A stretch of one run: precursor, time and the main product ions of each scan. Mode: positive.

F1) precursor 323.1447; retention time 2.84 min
m/z,интенсивность
101.0474,689
139.0775,712
145.0529,654
177.0161,758
236.1373,861
265.2548,873
266.2451,999
269.1555,643
305.1083,620
305.1280,689
314.1735,689
319.0370,850
321.1383,747
321.3109,609

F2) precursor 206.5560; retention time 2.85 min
m/z,интенсивность
100.0177,928
106.0385,797
107.0713,714
109.1002,999
111.1167,571
147.0540,619
197.0208,619
205.0403,309

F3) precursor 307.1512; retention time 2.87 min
m/z,интенсивность
105.0252,90
135.0703,100
137.0004,113
187.1163,98
195.1121,108
245.0429,87
257.0480,79
284.0485,79
289.1193,155
289.1554,97
291.1271,79
305.0909,84
305.1995,149
307.1471,999

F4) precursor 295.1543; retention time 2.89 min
m/z,интенсивность
87.9858,448
117.0475,543
160.0474,456
165.1209,440
173.0831,456
179.1279,448
190.0887,463
201.0818,448
209.1275,679
223.0979,543
248.2137,440
256.2407,512
275.2081,559
293.1347,999

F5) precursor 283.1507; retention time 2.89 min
m/z,интенсивность
101.0590,122
123.0259,132
123.0456,168
139.1119,129
163.1485,135
178.0899,120
181.0421,135
181.1639,125
265.1483,314
265.2369,234
265.2549,234
266.1278,125
281.1332,125
283.1502,999

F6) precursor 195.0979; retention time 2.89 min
m/z,интенсивность
99.9435,504
159.0865,678
172.9832,421
177.1169,293
179.1093,999

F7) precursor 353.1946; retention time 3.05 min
m/z,интенсивность
147.0452,185
163.0751,159
173.1080,177
178.0553,161
183.0350,201
195.1154,177
197.0319,177
222.0428,164
233.0729,190
265.0573,233
335.1167,166
351.1736,999
351.2135,449
353.1915,870

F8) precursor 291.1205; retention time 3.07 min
m/z,интенсивность
95.0865,55
113.0733,42
215.1333,27
237.1418,29
237.1614,28
252.0833,52
258.1373,65
267.0531,40
271.1873,31
273.1475,44
275.1350,37
289.1106,49
289.1349,26
291.1217,999

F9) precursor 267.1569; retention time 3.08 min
m/z,интенсивность
127.0648,26
139.0838,28
163.1141,28
167.0659,32
209.0743,29
209.1113,71
227.0582,39
246.0806,25
249.1373,45
251.1419,34
263.0841,65
265.1173,32
265.1438,49
267.1535,999

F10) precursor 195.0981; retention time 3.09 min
m/z,интенсивность
93.0699,123
95.0908,186
96.0507,128
97.9642,157
137.0596,35
137.0859,136
150.1014,133
159.1194,163
168.0985,115
177.1172,130
178.0709,176
181.0446,242
195.0967,999

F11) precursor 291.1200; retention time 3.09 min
m/z,интенсивность
113.0253,49
123.0689,87
151.0791,55
175.0859,41
189.1060,44
195.1294,39
211.0981,46
212.1011,55
245.0595,68
255.1658,42
268.9939,43
275.1686,39
289.0712,46
291.1201,999

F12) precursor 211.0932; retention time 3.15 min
m/z,интенсивность
98.9809,36
105.0339,241
140.0806,44
149.0013,47
149.0588,680
150.0344,42
151.0571,42
153.0961,40
162.0036,47
165.0886,38
175.1031,44
193.0710,43
193.1190,71
211.0916,999

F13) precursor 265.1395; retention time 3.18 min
m/z,интенсивность
105.0322,39
109.0931,43
147.0491,49
163.0959,53
164.0558,48
171.1177,57
173.0594,45
196.9998,53
205.0835,40
207.1212,52
209.1129,117
249.1471,134
263.0827,38
265.1400,999

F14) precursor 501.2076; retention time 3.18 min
m/z,интенсивность
187.0862,80
227.1243,71
252.0886,71
261.1148,121
291.0992,145
291.1271,125
292.1164,79
293.1033,76
337.0476,74
337.1073,337
338.1027,206
499.1606,80
499.2085,137
501.2011,999

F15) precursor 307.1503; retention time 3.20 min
m/z,интенсивность
105.0069,69
109.0325,48
121.1054,63
153.1163,52
162.0887,49
176.0891,62
183.0975,52
197.0752,47
203.0622,61
229.1259,50
291.1414,68
305.1239,52
305.1458,50
307.1473,999

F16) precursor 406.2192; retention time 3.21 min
m/z,интенсивность
86.0946,211
133.0713,218
164.0698,270
165.0943,211
219.0953,260
251.1206,241
282.1166,195
305.1111,205
309.1619,195
311.0914,231
334.0912,234
339.2252,264
389.2007,270
406.2136,999

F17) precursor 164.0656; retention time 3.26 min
m/z,интенсивность
89.0616,380
105.0345,999
105.9993,166
106.0419,136
107.0725,243
109.1052,157
119.0844,172
122.0825,234
124.0909,190
134.9638,139
139.9753,160
161.1216,95

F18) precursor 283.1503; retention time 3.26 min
m/z,интенсивность
105.0292,190
123.0382,114
154.1320,91
156.1869,82
163.0896,84
177.0872,138
195.1761,84
197.0052,123
199.1832,102
237.1440,83
247.2419,229
264.2046,98
265.1440,123
283.1489,999

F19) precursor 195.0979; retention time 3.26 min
m/z,интенсивность
84.0911,92
93.0706,98
105.0270,82
147.0892,84
149.9632,27
168.0964,57
177.1294,103
195.0966,999

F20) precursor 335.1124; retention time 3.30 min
m/z,интенсивность
105.0339,387
149.0568,100
160.9921,145
178.9951,97
197.0098,82
207.0508,107
215.0208,108
225.0648,58
230.0684,999
231.0643,69
249.0458,37
267.0529,276
268.0406,50
285.0615,278

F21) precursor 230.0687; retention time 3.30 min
m/z,интенсивность
105.0342,999
106.0364,124
149.0606,117
150.0641,485
151.0577,94
160.9828,219
163.0246,177
178.9988,110
180.0077,115
181.0383,106
197.0130,208
207.0559,198
212.0992,121
215.0175,667

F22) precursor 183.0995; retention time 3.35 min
m/z,интенсивность
79.0209,70
110.1083,75
113.0208,67
113.9584,65
123.0754,51
127.1118,67
137.0950,65
143.1116,65
155.9029,25
159.9088,84
165.0919,121
177.9700,71
179.1089,58
183.0980,999

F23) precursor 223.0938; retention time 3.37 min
m/z,интенсивность
98.0917,109
111.0740,120
141.9586,87
149.0638,265
155.0739,151
181.1092,116
187.1176,106
188.1198,168
195.0894,116
196.1423,113
205.1195,175
207.1234,161
207.2269,85
223.0927,999

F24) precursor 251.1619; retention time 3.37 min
m/z,интенсивность
139.0371,87
147.1109,73
153.0686,94
179.1457,103
191.0597,92
193.0851,99
212.1041,83
233.1087,120
233.1933,58
235.1181,119
245.0658,99
247.0720,126
249.0917,94
251.1605,999

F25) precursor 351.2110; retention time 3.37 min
m/z,интенсивность
100.0426,233
142.9996,301
165.0905,275
166.0743,296
173.0475,207
249.1421,313
251.1199,292
289.1050,326
293.1408,406
293.1805,237
306.0464,237
333.1853,572
349.1605,999
349.2013,593

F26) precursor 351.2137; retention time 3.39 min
m/z,интенсивность
122.0875,227
163.0683,253
211.1358,304
235.0951,634
243.1534,274
266.1797,249
276.9949,236
293.1360,493
294.1524,334
307.1293,399
309.1570,236
314.2214,257
324.0432,244
349.1633,999

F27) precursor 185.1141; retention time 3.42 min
m/z,интенсивность
93.0412,96
99.0831,74
124.0774,67
125.0927,23
149.0649,145
158.1239,79
163.0272,88
163.1087,244
167.0978,99
185.1140,999

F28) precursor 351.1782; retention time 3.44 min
m/z,интенсивность
97.0642,38
109.0538,57
140.0775,45
149.0482,41
233.0694,43
235.0453,51
235.0939,331
277.1027,93
293.1211,82
294.1380,49
307.1541,39
349.1422,96
349.1938,104
351.1806,999

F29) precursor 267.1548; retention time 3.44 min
m/z,интенсивность
168.0188,55
189.0733,56
191.0438,55
191.0722,53
209.0628,58
222.1481,51
237.1157,66
249.0983,85
249.1431,101
251.1150,62
261.0817,55
263.0592,62
265.1416,111
267.1555,999

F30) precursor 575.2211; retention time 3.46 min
m/z,интенсивность
211.1363,30
233.0796,73
234.0612,30
261.1102,98
303.1278,37
337.0981,318
338.1035,107
348.2204,30
363.1920,31
364.1780,39
365.1314,999
366.1382,248
367.1316,42
423.1478,32

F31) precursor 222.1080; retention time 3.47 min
m/z,интенсивность
135.1042,947
151.0803,806
177.0954,894
179.0706,999
179.1075,719
179.1602,947
181.1323,911
181.9789,859
188.1245,841
191.9788,911
202.1134,824
203.0841,894
203.1376,841
215.0364,684

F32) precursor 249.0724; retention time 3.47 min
m/z,интенсивность
109.0662,146
129.0549,382
149.0993,154
178.0610,202
181.1260,188
185.0016,146
191.0588,157
216.0603,126
230.1580,129
233.1047,135
247.0885,227
247.1901,79
249.0734,999

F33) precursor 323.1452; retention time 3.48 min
m/z,интенсивность
111.0828,55
216.0924,43
227.1588,47
238.0930,56
265.2495,48
271.1662,41
278.1454,46
286.1633,40
289.1596,67
306.2088,47
307.1881,43
321.1348,90
321.1635,77
323.1488,999

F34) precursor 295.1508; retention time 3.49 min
m/z,интенсивность
132.1082,61
133.1045,80
140.0446,58
155.0244,52
221.0915,54
227.0871,52
233.0232,73
252.1363,88
271.0243,74
277.2305,82
285.0634,55
293.1435,136
293.1748,82
295.1473,999

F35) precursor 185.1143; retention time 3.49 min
m/z,интенсивность
107.0857,715
121.1048,972
128.0751,486
139.1043,769
139.1247,985
143.9926,567
159.9613,931
162.0732,243
163.1188,999
166.0432,958
166.1241,378
168.1354,391
169.0768,931
171.0815,783

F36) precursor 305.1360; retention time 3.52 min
m/z,интенсивность
95.0452,42
112.0366,39
115.0723,50
145.0903,75
151.0768,44
200.1880,42
208.1153,83
252.1612,46
285.1670,37
287.2027,40
289.1642,46
296.1359,37
303.1080,55
305.1331,999

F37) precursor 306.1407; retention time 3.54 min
m/z,интенсивность
93.0658,684
123.0413,894
137.0999,776
160.9922,920
177.0887,789
196.0726,671
197.0086,854
225.0852,684
268.2043,723
269.1590,999
271.1659,631
287.1109,894
290.2206,723
306.1415,868

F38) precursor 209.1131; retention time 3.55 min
m/z,интенсивность
81.0728,21
99.0839,22
105.0336,156
113.0573,18
128.0787,25
139.1095,19
149.0143,36
149.0595,417
153.0861,29
173.1321,18
177.0597,28
191.1212,33
193.1182,19
209.1128,999

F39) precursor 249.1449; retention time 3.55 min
m/z,интенсивность
106.0221,17
129.0475,18
156.1089,20
191.9053,26
197.0141,17
202.1177,15
215.0353,16
227.0979,23
229.9053,25
231.1123,13
232.0988,12
245.0892,19
247.0878,15
249.1440,999

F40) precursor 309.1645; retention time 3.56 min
m/z,интенсивность
93.0723,70
109.1008,59
119.0881,60
159.1075,56
161.1123,65
165.1239,57
174.9325,63
207.1388,68
247.1600,56
252.1546,58
291.1449,57
291.1768,56
305.0477,70
309.1605,999

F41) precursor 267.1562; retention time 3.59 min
m/z,интенсивность
95.0834,71
141.0397,43
150.1377,73
157.0953,43
165.1330,47
170.0529,45
183.0695,48
193.0890,63
203.1145,51
204.1142,59
209.0791,61
245.0524,59
249.1478,152
267.1554,999

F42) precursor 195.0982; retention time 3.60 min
m/z,интенсивность
119.0777,122
133.0992,104
135.0832,35
141.9722,91
149.1266,169
177.0915,135
190.9269,135
192.1079,75
195.0962,999

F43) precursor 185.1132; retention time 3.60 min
m/z,интенсивность
112.0331,120
119.0826,63
121.1073,66
121.8584,21
149.0770,82
157.0929,66
160.9724,77
163.1129,216
167.1090,66
179.0730,29
179.9814,80
181.1285,168
185.1160,999

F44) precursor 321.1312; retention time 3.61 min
m/z,интенсивность
105.0329,670
109.0622,636
152.0442,431
207.1804,636
238.0280,431
247.1413,522
249.1026,443
255.0567,443
283.0172,590
287.2139,590
305.2230,624
319.0999,931
319.2079,999
319.2299,715

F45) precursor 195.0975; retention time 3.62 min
m/z,интенсивность
85.9642,542
105.0309,999
179.1095,593

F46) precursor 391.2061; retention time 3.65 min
m/z,интенсивность
185.1213,431
197.0566,482
223.1024,402
233.0763,999
240.0744,525
245.1429,683
247.1315,539
303.1590,460
322.6637,402
331.1503,539
355.1632,402
371.2732,409
389.1932,467
389.2494,697

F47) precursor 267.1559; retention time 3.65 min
m/z,интенсивность
147.0621,81
150.0739,87
161.0604,79
179.0864,96
207.0576,90
213.1141,132
215.1689,109
231.1314,73
237.1130,84
244.0695,84
245.0513,88
249.1562,125
265.1236,72
267.1532,999

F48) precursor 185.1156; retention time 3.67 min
m/z,интенсивность
85.0636,137
97.0707,199
99.0733,283
127.0983,140
140.9959,104
145.0935,123
163.1094,140
166.1068,137
167.1414,140
181.9505,131
185.1122,999

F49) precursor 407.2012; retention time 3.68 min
m/z,интенсивность
189.1201,280
233.0785,546
237.1421,294
237.1659,415
249.0972,422
251.1228,999
252.1283,315
266.1538,273
293.1350,415
357.2260,273
373.2082,360
389.1005,252
392.2087,252
405.1826,633

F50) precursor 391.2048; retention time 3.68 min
m/z,интенсивность
109.1043,86
141.0984,85
143.0880,86
204.0798,86
211.0921,100
233.0818,121
251.1233,181
333.1591,99
373.2165,103
387.2288,97
389.1705,164
389.2060,285
389.2514,882
391.2055,999

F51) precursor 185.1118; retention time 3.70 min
m/z,интенсивность
85.0584,573
95.0858,742
158.1332,999
162.0099,534
163.0975,811
181.1197,791

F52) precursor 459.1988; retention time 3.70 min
m/z,интенсивность
233.0309,135
233.0777,999
234.0858,205
247.1039,150
249.1063,556
249.1393,269
250.1101,365
261.0585,128
261.0977,213
268.0975,113
287.1287,128
300.1619,125
425.1609,128
457.2194,136

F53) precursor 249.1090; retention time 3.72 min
m/z,интенсивность
105.9187,30
148.1733,110
149.9841,106
188.0493,72
206.0560,110
231.1413,85
232.1636,56
233.0737,81
234.1938,83
245.0747,72
249.1060,999

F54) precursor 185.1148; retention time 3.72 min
m/z,интенсивность
93.0583,127
105.0350,86
127.0900,111
133.1059,105
161.9729,96
163.1153,395
167.0960,167
167.9596,36
169.1139,138
179.9717,96
181.1183,113
185.1123,999

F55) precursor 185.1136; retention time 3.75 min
m/z,интенсивность
105.0318,97
121.1028,100
164.1203,73
167.0817,134
167.1114,34
167.1483,24
181.1098,97
182.0673,69
185.1120,999

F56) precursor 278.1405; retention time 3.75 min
m/z,интенсивность
135.0771,269
137.0879,254
155.0690,240
155.1107,999
165.1247,302
215.1390,254
219.0831,254
221.1005,240
236.1705,287
247.0842,688
248.0614,363
251.0982,297
265.1010,250
275.1056,245

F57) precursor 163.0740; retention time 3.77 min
m/z,интенсивность
105.0349,856
107.0592,143
133.0097,63
163.0733,999

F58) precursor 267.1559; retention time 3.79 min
m/z,интенсивность
93.0742,62
96.0459,71
125.1068,55
181.0728,95
223.1369,55
225.0857,69
233.1166,97
243.0988,91
248.1314,61
249.1225,97
250.1230,76
251.1525,65
265.1304,61
267.1550,999

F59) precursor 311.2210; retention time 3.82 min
m/z,интенсивность
91.0530,392
125.0630,426
141.0831,348
159.1165,382
171.1262,397
187.1042,436
189.1287,509
193.1577,867
211.1712,804
212.1708,348
275.1696,436
276.1982,367
277.1803,406
293.1974,999

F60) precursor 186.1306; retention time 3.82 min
m/z,интенсивность
125.0642,316
127.0573,205
151.0589,258
163.0947,421
163.1173,852
164.0623,268
164.1121,342
168.0876,63
169.1270,263
169.8662,131
181.0665,179
181.0975,447
181.1253,652
186.1271,999

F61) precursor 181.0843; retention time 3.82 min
m/z,интенсивность
95.0851,116
105.0301,46
123.0484,133
139.9485,91
159.9682,82
163.0773,188
163.1105,96
163.1401,63
165.0833,100
176.0827,32
181.0832,999

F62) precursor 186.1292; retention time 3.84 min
m/z,интенсивность
99.0658,153
100.0420,123
121.0971,145
123.0843,131
127.0660,148
127.0995,156
145.0988,170
158.1181,145
163.0854,137
163.1156,999
167.1466,148
169.1244,410
181.1317,159
186.1301,512

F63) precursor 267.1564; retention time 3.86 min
m/z,интенсивность
83.0636,105
99.0040,65
121.0645,82
123.1111,80
125.0448,70
129.0926,75
177.0939,98
198.0294,79
220.1069,66
223.2092,62
249.1267,138
251.1420,98
261.0900,92
267.1557,999

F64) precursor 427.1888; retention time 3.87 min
m/z,интенсивность
164.1095,96
177.0951,91
182.0829,82
183.0920,83
209.0824,85
209.1198,95
218.1124,85
259.1613,92
301.1813,90
351.1996,98
353.1476,90
425.1780,96
425.2295,358
427.1846,999

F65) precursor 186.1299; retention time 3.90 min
m/z,интенсивность
95.0878,304
97.0802,139
125.0981,151
127.0779,156
144.1314,139
145.1068,113
157.0693,127
163.1146,999
164.1133,127
169.1228,148
172.0114,130
181.1039,159
181.1288,174
186.1260,411

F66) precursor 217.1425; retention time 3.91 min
m/z,интенсивность
91.0543,260
105.0316,314
107.0713,166
124.0564,267
135.1052,281
153.1298,368
180.1483,242
189.0845,148
196.9973,151
197.0131,202
200.1365,148
201.1303,191
215.0250,155
217.1388,999

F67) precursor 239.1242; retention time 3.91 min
m/z,интенсивность
105.0307,250
163.0738,670
179.1159,110
181.0802,76
195.0785,68
203.0552,93
215.0236,93
223.0169,38
223.0995,66
223.1660,101
224.2799,20
239.1204,999

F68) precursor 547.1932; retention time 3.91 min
m/z,интенсивность
233.0787,219
234.0546,23
234.0838,31
307.1579,26
335.1777,60
337.1020,999
338.0547,35
338.1080,167
339.1096,38
545.2742,36

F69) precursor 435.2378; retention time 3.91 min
m/z,интенсивность
151.0793,106
177.0930,123
181.0625,87
212.0776,96
224.1245,93
231.1272,96
233.0795,160
321.1505,101
335.2061,92
433.1424,101
433.1837,190
433.2234,376
433.2630,148
435.2376,999

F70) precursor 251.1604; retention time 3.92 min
m/z,интенсивность
95.0442,74
105.0353,48
106.0268,88
107.0846,146
119.0747,73
123.1145,63
209.0987,59
210.1180,64
215.0166,44
217.1859,73
235.1317,83
235.2080,55
247.0779,65
251.1602,999

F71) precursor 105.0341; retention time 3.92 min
m/z,интенсивность
105.0098,111
105.0331,999

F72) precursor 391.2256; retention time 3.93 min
m/z,интенсивность
149.0272,123
171.0957,110
175.0966,207
203.1246,281
213.1119,165
231.1275,314
245.1314,195
355.2108,281
373.1358,189
373.2184,999
374.2123,163
374.2360,197
389.1323,190
389.1940,168

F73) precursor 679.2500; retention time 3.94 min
m/z,интенсивность
153.0844,28
175.1163,25
177.0854,25
191.0631,29
246.9722,28
335.1736,36
337.0982,622
338.1042,97
339.1118,47
365.1319,999
366.1378,155
366.1989,29
367.1774,28
367.2023,47

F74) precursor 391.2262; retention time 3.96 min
m/z,интенсивность
105.0340,479
113.0954,320
203.1273,999
213.1141,395
233.0801,479
245.1189,569
245.1396,844
335.2378,315
355.2117,819
373.1993,505
373.2295,839
374.1764,335
375.2064,414
389.1840,704

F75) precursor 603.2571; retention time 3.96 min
m/z,интенсивность
99.0400,24
193.1071,22
245.1389,28
261.1088,234
262.1191,44
289.1355,30
337.0819,37
337.1094,23
363.1851,27
365.0187,39
365.1341,999
366.1384,227
367.1499,64
385.1805,30

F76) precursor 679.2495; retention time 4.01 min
m/z,интенсивность
167.1016,43
335.1886,38
337.1025,571
338.1014,118
349.1931,35
359.1516,30
363.1819,34
365.1341,999
365.9948,36
366.1386,234
366.2045,37
367.1181,51
367.1914,39
677.3553,48

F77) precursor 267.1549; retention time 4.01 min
m/z,интенсивность
91.0556,148
113.0815,102
143.1102,123
156.0913,103
191.0742,95
191.1089,145
221.0782,82
233.1670,118
233.1926,86
245.0735,127
249.1078,103
249.1284,89
262.0988,86
267.1545,999

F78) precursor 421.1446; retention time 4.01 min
m/z,интенсивность
153.0932,180
154.0959,207
175.1450,186
178.1091,183
195.0947,201
223.0831,180
233.0685,183
261.0812,381
261.1103,999
273.0306,189
359.1982,198
401.2002,399
419.2046,351
419.2485,357

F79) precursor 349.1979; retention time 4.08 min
m/z,интенсивность
139.1018,32
154.9022,40
165.0370,31
173.0476,33
213.1186,41
215.0254,31
253.2011,42
313.1931,37
314.2084,33
332.1776,32
347.1526,52
347.1803,114
347.2386,33
349.1939,999

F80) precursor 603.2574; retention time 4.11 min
m/z,интенсивность
261.1086,315
262.1153,65
363.1669,25
363.2073,30
365.1331,999
365.1935,32
366.1394,303
367.1246,32
367.2174,56

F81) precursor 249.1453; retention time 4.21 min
m/z,интенсивность
122.0992,61
125.0909,36
151.0299,69
214.9986,41
215.0225,50
215.1831,66
223.1746,44
232.0744,28
233.1486,43
235.0634,41
249.1447,999

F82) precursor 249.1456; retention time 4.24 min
m/z,интенсивность
109.0907,139
132.0854,124
153.1231,76
173.0916,151
181.1267,85
190.1052,71
191.0436,115
197.0042,65
197.0365,67
215.0255,95
220.1056,80
223.0406,106
237.0032,77
249.1427,999

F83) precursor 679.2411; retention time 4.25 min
m/z,интенсивность
169.0640,20
193.1367,21
199.1038,24
316.2108,22
337.1025,501
338.1115,128
363.1807,51
365.0488,27
365.1334,999
365.1990,53
366.1404,255
367.1430,88
381.1849,22
580.3239,21

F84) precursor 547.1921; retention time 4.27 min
m/z,интенсивность
201.0942,29
213.1240,40
233.0536,59
233.0794,163
247.1378,37
261.1197,36
262.1149,28
284.1620,31
307.1482,36
309.1624,40
337.1011,999
338.0681,73
338.1061,206
545.2888,35

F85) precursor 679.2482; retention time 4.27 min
m/z,интенсивность
153.1266,37
335.1940,43
337.0381,52
337.1041,572
338.1030,139
363.2013,45
364.1503,42
365.0459,39
365.1360,999
366.0982,39
366.1362,498
367.1426,61
433.1629,41
471.1752,41

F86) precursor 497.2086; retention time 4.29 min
m/z,интенсивность
143.1169,29
259.0923,884
260.0013,28
260.0925,166
261.1044,999
262.0743,36
262.1098,94
274.1950,36
303.0182,31
339.1057,36
377.1542,41
437.1834,69
495.2144,56
495.2383,51

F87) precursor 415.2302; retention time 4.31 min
m/z,интенсивность
130.1256,238
157.1039,138
175.1115,286
230.2091,136
261.1090,999
262.0908,259
262.1158,294
263.1260,142
296.1510,144
302.2153,491
303.1925,183
339.1241,140
395.2255,177
413.2416,165

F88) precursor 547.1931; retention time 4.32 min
m/z,интенсивность
190.1260,29
233.0738,200
234.0829,35
261.1083,101
309.1586,64
335.1737,35
337.1023,999
338.1080,180
365.1328,31
491.2529,33
544.2350,30
544.3180,33
545.2396,33
545.2858,30

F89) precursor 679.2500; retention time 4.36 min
m/z,интенсивность
149.0871,35
209.0818,33
221.1103,28
297.1049,40
299.1675,28
337.0509,52
337.1045,820
337.1659,32
338.1051,146
365.1339,999
366.1412,333
367.1422,52
367.2016,41
677.3633,29

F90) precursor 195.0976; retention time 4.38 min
m/z,интенсивность
133.0799,186
134.0499,96
172.9767,129
195.0997,999

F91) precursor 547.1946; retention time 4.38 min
m/z,интенсивность
121.0704,23
233.0736,151
234.0767,52
305.1195,32
309.1592,21
313.1649,27
335.1768,30
337.0224,38
337.1009,999
338.1005,222
339.1034,44
544.2740,21
545.2993,27

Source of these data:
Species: Homo sapiens
Mass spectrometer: maXis
Preparation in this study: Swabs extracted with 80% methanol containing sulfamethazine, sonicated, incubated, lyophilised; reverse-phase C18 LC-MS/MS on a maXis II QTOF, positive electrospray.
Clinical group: deceased
Method: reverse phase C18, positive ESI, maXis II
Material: skin swab
Extract: 80% methanol
Treatment: decomposition of donor body outdoors
Data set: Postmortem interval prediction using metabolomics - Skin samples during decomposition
